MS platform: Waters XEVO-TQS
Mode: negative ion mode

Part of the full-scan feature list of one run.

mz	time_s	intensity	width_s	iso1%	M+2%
479.491	751	2.0e6	50	-	-
201.150	751	1.8e6	71	-	-
140.521	754	2.4e6	26	-	-
136.232	754	2.1e6	32	-	-
200.894	756	2.1e6	71	-	-
114.976	759	2.2e6	71	-	-
269.202	759	2.1e6	21	-	-
241.098	759	1.9e6	69	-	-
124.195	759	1.8e6	24	-	-
185.144	762	1.7e6	32	-	-
217.283	764	7.0e6	134	-	-
146.731	764	3.0e6	32	-	-
174.709	764	2.1e6	21	-	-
147.051	764	1.9e6	18	-	-
171.124	764	1.8e6	66	-	-
282.582	767	3.8e6	13	-	-
92.888	767	1.9e6	66	-	-
115.104	769	2.4e6	66	-	-
217.475	769	2.1e6	53	-	-
92.823	769	1.9e6	16	-	-
268.818	769	1.9e6	113	-	-
174.901	769	1.9e6	26	-	-
217.027	775	1.3e7	116	-	-
93.208	775	2.3e6	105	-	-
264.657	775	2.2e6	29	-	-
266.705	775	1.9e6	32	-	-
266.641	775	1.8e6	42	-	-
168.627	775	1.8e6	63	-	-
217.347	777	5.3e6	119	-	-
169.139	777	2.4e6	53	-	-
264.913	777	1.9e6	16	-	-
269.138	777	1.8e6	37	-	-
218.051	777	1.8e6	61	-	-
147.051	783	2.0e6	21	-	-
266.769	785	2.7e6	53	-	-
170.868	785	2.2e6	16	-	-
92.695	785	2.1e6	45	-	-
146.987	788	2.8e6	13	-	-
284.182	788	2.2e6	100	-	-
147.115	788	1.9e6	42	-	-
137.064	788	1.9e6	53	-	-
135.911	788	1.8e6	34	-	-
152.237	791	2.3e6	32	-	-
241.034	791	2.0e6	66	-	-
174.837	791	1.7e6	76	-	-
479.043	793	2.2e6	198	-	-
174.773	796	1.9e6	47	-	-
114.912	801	2.4e6	21	-	-
267.089	804	1.8e6	69	-	-
137.960	804	1.8e6	29	-	-
264.977	806	1.9e6	61	-	-
168.819	809	2.3e6	24	-	-
169.075	812	1.9e6	69	-	-
283.734	814	3.1e6	18	-	-
498.311	817	2.9e6	13	-	-
171.956	817	2.7e6	26	-	-
267.025	817	2.0e6	24	-	-
478.979	817	1.8e6	242	-	-
156.975	819	2.3e6	21	-	-
173.044	822	2.1e6	50	-	-
269.202	822	1.9e6	24	-	-
114.848	822	1.9e6	61	-	-
269.074	822	1.9e6	103	-	-
478.659	825	3.0e6	21	-	-
172.020	825	2.6e6	24	-	-
135.847	827	1.9e6	69	-	-
92.631	827	1.7e6	32	-	-
172.276	827	1.7e6	21	-	-
170.548	827	1.7e6	34	-	-
172.980	833	3.4e6	66	-	-
283.862	833	1.9e6	79	-	-
265.105	835	2.3e6	61	-	-
93.080	835	2.2e6	47	-	-
88.854	835	1.8e6	76	-	-
136.040	838	2.3e6	29	-	-
499.079	841	1.8e6	37	-	-
173.172	846	2.0e6	16	-	-
172.084	846	1.8e6	71	-	-
479.555	846	1.8e6	34	-	-
170.612	848	2.3e6	37	-	-
267.218	848	1.9e6	11	-	-
59.402	851	1.8e6	21	-	-
266.961	854	1.8e6	21	-	-
173.044	856	1.7e6	29	-	-
478.851	859	2.0e6	11	-	-
151.533	859	1.7e6	34	-	-
165.234	862	2.4e6	24	-	-
147.179	864	2.3e6	32	-	-
156.847	864	2.2e6	21	-	-
171.060	864	2.1e6	21	-	-
171.124	864	1.7e6	16	-	-
120.802	864	1.7e6	32	-	-
171.700	867	1.8e6	95	-	-
498.631	872	2.6e6	71	-	-
117.153	872	1.8e6	32	-	-
173.236	872	1.7e6	13	-	-
152.301	877	1.8e6	13	-	-
252.941	880	2.0e6	37	-	-
264.977	885	1.7e6	21	-	-
